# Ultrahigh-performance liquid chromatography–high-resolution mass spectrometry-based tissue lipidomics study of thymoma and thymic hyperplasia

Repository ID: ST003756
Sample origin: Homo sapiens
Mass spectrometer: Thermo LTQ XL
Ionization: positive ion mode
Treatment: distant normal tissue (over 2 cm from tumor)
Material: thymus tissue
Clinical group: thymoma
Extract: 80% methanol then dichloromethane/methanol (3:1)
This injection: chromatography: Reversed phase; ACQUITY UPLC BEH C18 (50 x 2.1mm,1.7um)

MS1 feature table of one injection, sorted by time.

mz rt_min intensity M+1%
754.534 6.96 1.2e4 43
807.068 6.96 7.9e3 -
808.362 6.96 7.9e3 165
809.700 6.96 7.6e3 -
808.388 6.96 7.2e3 191
732.660 6.96 6.3e3 -
103.130 6.96 6.3e3 -
732.577 6.98 4.2e4 37
904.586 6.98 2.0e4 56
808.665 6.98 1.8e4 43
808.707 6.98 1.2e4 46
790.570 7.00 2.9e4 57
928.585 7.00 1.8e4 56
274.273 7.00 1.3e4 -
924.548 7.00 9.8e3 68
808.761 7.00 8.3e3 -
429.213 7.00 8.0e3 -
808.403 7.00 6.5e3 100
833.584 7.00 6.0e3 -
538.517 7.01 4.1e4 37
436.340 7.01 1.3e4 -
733.526 7.01 1.2e4 -
732.604 7.01 9.7e3 -
104.106 7.01 5.6e3 -
781.590 7.03 1.3e4 -
708.509 7.03 8.1e3 73
429.403 7.04 1.9e4 -
117.138 7.04 1.4e4 -
816.548 7.04 9.2e3 -
781.617 7.06 1.1e4 -
732.629 7.06 8.2e3 -
780.587 7.07 2.0e4 -
942.521 7.07 7.1e3 -
733.536 7.09 1.1e4 -
759.826 7.09 6.8e3 -
874.533 7.10 4.0e4 -
198.693 7.10 1.7e4 -
770.058 7.10 1.4e4 58
846.538 7.10 1.1e4 49
1008.513 7.10 7.0e3 -
888.590 7.10 6.6e3 -
194.060 7.10 5.8e3 -
780.548 7.12 7.0e4 -
758.477 7.12 4.2e4 -
759.499 7.12 3.0e4 -
196.804 7.12 2.6e4 -
758.397 7.12 2.3e4 94
758.357 7.12 2.2e4 149
758.345 7.12 1.9e4 41
758.788 7.12 1.8e4 62
758.229 7.12 1.3e4 65
762.593 7.12 1.2e4 -
759.384 7.12 1.2e4 119
761.003 7.12 1.2e4 51
1159.331 7.12 1.1e4 -
835.624 7.12 1.1e4 -
759.078 7.12 1.0e4 -
758.175 7.12 9.0e3 -
139.122 7.12 6.5e3 -
777.539 7.12 6.4e3 123
758.677 7.14 4.8e4 49
758.454 7.14 3.8e4 50
758.439 7.14 2.7e4 -
759.695 7.14 1.6e4 -
758.917 7.14 1.5e4 112
758.908 7.14 1.4e4 72
758.969 7.14 1.1e4 -
732.589 7.14 1.0e4 -
758.957 7.14 9.8e3 -
732.525 7.14 9.2e3 -
759.960 7.14 7.9e3 77
1158.344 7.14 7.8e3 -
758.060 7.14 7.1e3 -
760.437 7.14 7.0e3 -
241.425 7.14 5.8e3 -
758.420 7.15 3.9e4 42
758.724 7.15 2.8e4 40
758.871 7.15 2.1e4 53
758.269 7.15 1.8e4 57
758.857 7.15 1.5e4 65
796.521 7.15 1.5e4 -
126.054 7.15 1.0e4 -
759.862 7.15 9.9e3 -
759.103 7.15 9.1e3 160
758.116 7.15 8.3e3 74
760.211 7.15 6.1e3 -
758.321 7.17 1.7e4 110
198.698 7.17 1.6e4 -
1172.325 7.17 1.5e4 118
759.755 7.17 1.5e4 -
758.982 7.17 1.4e4 76
758.996 7.17 1.3e4 70
758.211 7.17 1.2e4 -
759.391 7.17 1.1e4 121
758.196 7.17 1.0e4 -
759.845 7.17 8.1e3 -
759.987 7.17 6.9e3 -
764.673 7.17 6.5e3 -
189.644 7.18 4.1e4 14
759.463 7.18 3.1e4 29
781.551 7.18 3.1e4 -
759.479 7.18 2.5e4 40
189.770 7.18 2.2e4 -
168.461 7.18 1.8e4 -
189.895 7.18 1.8e4 -
875.537 7.18 1.7e4 -
758.305 7.18 1.7e4 93
758.288 7.18 1.6e4 124
758.218 7.18 1.6e4 -
758.259 7.18 1.6e4 146
168.573 7.18 1.4e4 -
794.051 7.18 1.4e4 -
758.153 7.18 1.4e4 63
758.932 7.18 1.3e4 77
769.555 7.18 1.3e4 -
838.545 7.18 1.2e4 -
758.945 7.18 1.2e4 87
760.747 7.18 1.2e4 -
757.571 7.18 1.2e4 -
429.197 7.18 1.1e4 -
759.832 7.18 9.4e3 77
759.005 7.18 8.8e3 105
759.977 7.18 8.5e3 118
752.540 7.18 7.3e3 -
757.939 7.18 7.1e3 -
760.893 7.18 7.0e3 77
761.308 7.18 6.9e3 -
759.115 7.18 6.8e3 -
1173.347 7.18 6.1e3 -
759.619 7.20 5.5e4 27
758.337 7.20 2.2e4 90
273.493 7.20 1.8e4 -
758.313 7.20 1.5e4 79
758.130 7.20 1.2e4 -
758.878 7.20 1.2e4 65
794.047 7.20 1.1e4 -
759.776 7.20 1.1e4 54
759.017 7.20 1.0e4 92
759.187 7.20 9.9e3 -
1158.329 7.20 9.7e3 175
821.585 7.20 9.3e3 -
758.940 7.20 9.2e3 85
759.176 7.20 9.0e3 -
1172.347 7.20 8.8e3 84
759.291 7.20 7.8e3 -
760.718 7.20 7.7e3 70
1173.831 7.20 7.7e3 -
797.524 7.20 7.5e3 -
759.925 7.20 7.2e3 90
761.259 7.20 7.1e3 -
1186.345 7.20 6.5e3 -
785.555 7.21 2.5e4 -
758.248 7.21 1.6e4 64
820.580 7.21 1.1e4 -
758.101 7.21 8.9e3 -
759.213 7.21 7.1e3 -
122.125 7.21 7.1e3 -
759.487 7.23 2.4e4 35
758.278 7.23 1.5e4 114
759.704 7.23 1.4e4 63
784.473 7.23 1.3e4 -
758.235 7.23 1.3e4 71
758.298 7.23 1.3e4 -
760.669 7.23 1.1e4 -
759.034 7.23 1.0e4 -
760.394 7.23 6.5e3 -
196.724 7.23 6.5e3 -
758.501 7.24 7.1e4 -
758.669 7.24 4.1e4 -
759.640 7.24 3.3e4 -
784.644 7.24 2.8e4 -
784.690 7.24 1.5e4 -
759.408 7.24 1.4e4 -
784.454 7.24 1.1e4 -
838.559 7.24 7.5e3 -
760.450 7.24 6.6e3 -
759.056 7.24 6.1e3 -
784.655 7.26 3.0e4 57
759.641 7.26 2.9e4 -
784.501 7.26 2.9e4 32
788.592 7.26 2.5e4 -
784.480 7.26 1.5e4 -
758.330 7.26 1.5e4 -
737.590 7.26 1.3e4 -
192.855 7.26 1.2e4 -
784.826 7.26 9.2e3 -
759.088 7.26 8.6e3 130
758.614 7.27 5.3e4 -
785.615 7.27 3.5e4 30
198.695 7.27 1.3e4 -
682.557 7.27 1.2e4 56
784.718 7.27 1.0e4 -
784.708 7.27 1.0e4 -
196.399 7.27 9.9e3 -
429.206 7.27 9.7e3 -
784.421 7.27 9.4e3 -
786.561 7.27 9.3e3 -
784.396 7.27 7.8e3 156
965.709 7.27 7.7e3 -
618.058 7.27 7.6e3 -
1185.332 7.27 7.1e3 132
742.573 7.27 6.6e3 71
241.431 7.27 6.1e3 -
758.487 7.29 2.3e4 -
766.551 7.29 1.6e4 -
758.384 7.29 8.8e3 -
1171.840 7.29 8.3e3 -
806.563 7.30 3.3e4 39
196.148 7.30 2.0e4 -
785.649 7.30 1.5e4 -
785.510 7.30 1.2e4 -
198.701 7.30 7.3e3 -
872.554 7.30 6.4e3 -
736.583 7.32 2.7e4 31
1198.852 7.32 7.5e3 -
901.553 7.32 7.1e3 -
315.338 7.32 5.6e3 -
784.616 7.33 7.7e4 48
784.520 7.33 3.0e4 54
784.446 7.33 1.4e4 -
745.629 7.35 1.4e4 49
785.492 7.35 6.8e3 -
793.608 7.36 1.2e4 -
690.505 7.36 1.1e4 -
730.572 7.36 7.6e3 -
785.463 7.36 7.5e3 -
759.498 7.36 6.2e3 -
785.676 7.36 6.1e3 -
855.575 7.38 2.4e4 -
900.549 7.38 1.3e4 -
769.544 7.38 1.3e4 -
705.544 7.38 9.7e3 -
740.498 7.38 9.0e3 -
705.641 7.38 8.2e3 -
740.552 7.38 6.8e3 -
794.555 7.38 6.4e3 -
118.085 7.39 8.5e4 -
705.567 7.39 3.1e4 44
705.619 7.39 3.1e4 41
781.619 7.39 1.4e4 -
705.533 7.39 8.7e3 -
706.559 7.39 8.4e3 -
176.399 7.39 5.9e3 -
842.623 7.41 3.4e4 36
727.570 7.41 1.0e4 42
625.491 7.41 6.5e3 -
768.587 7.41 6.0e3 -
854.571 7.43 4.7e4 -
759.597 7.43 1.5e4 -
706.613 7.43 1.2e4 -
856.578 7.43 8.8e3 -
706.544 7.43 6.8e3 -
792.550 7.44 4.8e4 45
782.619 7.44 7.2e3 -
660.553 7.44 6.9e3 -
788.515 7.44 6.0e3 -
748.583 7.44 5.9e3 -
100.512 7.46 6.7e4 -
775.551 7.46 1.2e4 53
868.638 7.46 6.2e3 63
705.664 7.47 5.9e3 -
796.582 7.49 6.5e4 38
632.522 7.49 9.8e3 34
690.541 7.49 6.7e3 46
612.589 7.49 6.6e3 -
762.598 7.51 1.1e4 37
807.633 7.51 1.0e4 -
908.598 7.51 8.3e3 -
572.486 7.51 7.8e3 -
932.618 7.52 3.7e4 50
904.636 7.52 1.6e4 34
100.734 7.52 1.5e4 -
810.558 7.52 7.9e3 -
904.508 7.52 6.4e3 -
957.523 7.54 1.5e4 46
909.542 7.54 1.4e4 57
100.623 7.55 7.7e4 -
930.602 7.55 2.9e4 50
627.532 7.55 1.3e4 41
524.501 7.57 4.1e4 38
824.612 7.57 2.8e4 44
384.346 7.57 2.4e4 -
569.558 7.57 1.3e4 31
887.560 7.59 1.6e4 89
544.455 7.59 7.6e3 -
904.650 7.59 6.2e3 87
813.620 7.60 7.7e3 -
494.563 7.60 7.6e3 -
720.526 7.60 6.7e3 -
212.149 7.60 5.6e3 -
118.085 7.62 7.9e4 -
196.806 7.62 1.3e4 -
811.622 7.62 5.9e3 -
766.611 7.62 5.6e3 -
784.657 7.63 2.5e4 -
784.641 7.65 2.7e4 54
784.471 7.65 1.2e4 44
844.616 7.65 6.2e3 77
787.609 7.67 1.1e4 -
731.604 7.67 1.0e4 46
764.533 7.67 6.4e3 -
786.548 7.67 6.1e3 32
784.856 7.67 5.9e3 -
774.542 7.68 2.9e4 54
784.374 7.68 6.9e3 158
900.550 7.70 1.2e4 59
784.902 7.70 6.2e3 -
784.878 7.70 6.1e3 -
784.550 7.71 6.1e4 55
784.520 7.71 2.4e4 66
784.493 7.71 2.1e4 53
784.674 7.71 2.0e4 44
784.503 7.71 1.7e4 -
784.732 7.71 1.1e4 50
784.400 7.71 9.1e3 102
784.757 7.71 7.9e3 -
168.122 7.71 7.4e3 -
785.715 7.71 6.6e3 -
784.348 7.71 6.1e3 71
762.526 7.73 5.9e4 -
784.666 7.73 1.9e4 46
716.555 7.75 1.2e4 47
785.666 7.75 1.0e4 -
784.447 7.75 9.8e3 105
794.770 7.75 7.4e3 -
785.541 7.76 1.9e4 -
788.593 7.76 1.8e4 -
872.555 7.76 5.6e3 -
784.554 7.78 5.7e4 -
103.111 7.78 2.3e4 -
763.529 7.78 2.2e4 -
784.537 7.78 1.7e4 -
811.631 7.78 1.5e4 -
811.567 7.78 1.2e4 -
784.724 7.78 7.9e3 -
196.808 7.79 1.5e4 -
832.578 7.79 7.9e3 -
202.652 7.79 5.9e3 -
150.112 7.81 5.8e3 -
810.630 7.83 2.6e4 43
810.572 7.83 2.1e4 48
196.805 7.84 1.3e4 -
710.569 7.84 7.5e3 -
746.602 7.84 7.0e3 -
810.563 7.86 2.4e4 -
810.643 7.86 2.2e4 49
822.596 7.87 4.3e4 57
682.538 7.87 5.8e3 60
611.222 7.89 1.1e4 -
774.600 7.89 9.3e3 59
612.144 7.89 8.6e3 -
810.656 7.89 6.9e3 -
516.423 7.89 6.9e3 -
610.131 7.91 1.5e4 -
611.131 7.91 1.0e4 -
612.128 7.91 6.7e3 -
610.208 7.92 4.7e4 35
611.204 7.92 2.7e4 62
610.251 7.92 1.0e4 60
612.133 7.92 9.2e3 -
882.593 7.92 7.9e3 -
114.091 7.92 7.1e3 -
610.159 7.94 4.1e4 57
610.217 7.94 3.0e4 55
610.145 7.94 1.8e4 -
196.809 7.94 1.7e4 -
610.107 7.94 9.2e3 -
282.278 7.94 5.8e3 -
768.631 7.97 2.1e4 -
611.137 7.97 1.2e4 -
152.548 7.97 1.1e4 -
794.760 7.97 9.0e3 -
152.798 7.97 7.7e3 -
611.238 7.97 7.2e3 -
616.169 7.97 6.5e3 -
611.112 7.97 6.4e3 -
611.230 7.99 1.2e4 -
768.466 7.99 6.7e3 -
661.641 7.99 6.4e3 -
807.632 8.00 3.5e4 44
610.244 8.00 1.1e4 -
610.267 8.00 1.0e4 50
768.709 8.00 9.3e3 54
827.658 8.00 7.6e3 64
610.073 8.00 7.5e3 -
794.722 8.00 7.1e3 -
172.133 8.00 6.4e3 -
615.191 8.00 6.4e3 -
610.199 8.02 5.0e4 -
611.165 8.02 2.3e4 -
198.696 8.02 1.2e4 -
886.628 8.03 7.8e4 45
794.575 8.03 3.5e4 -
570.571 8.03 1.3e4 -
192.150 8.03 1.1e4 -
618.137 8.03 6.3e3 -
856.559 8.03 6.0e3 -
790.568 8.05 1.7e4 39
794.528 8.05 1.4e4 52
198.699 8.05 1.2e4 -
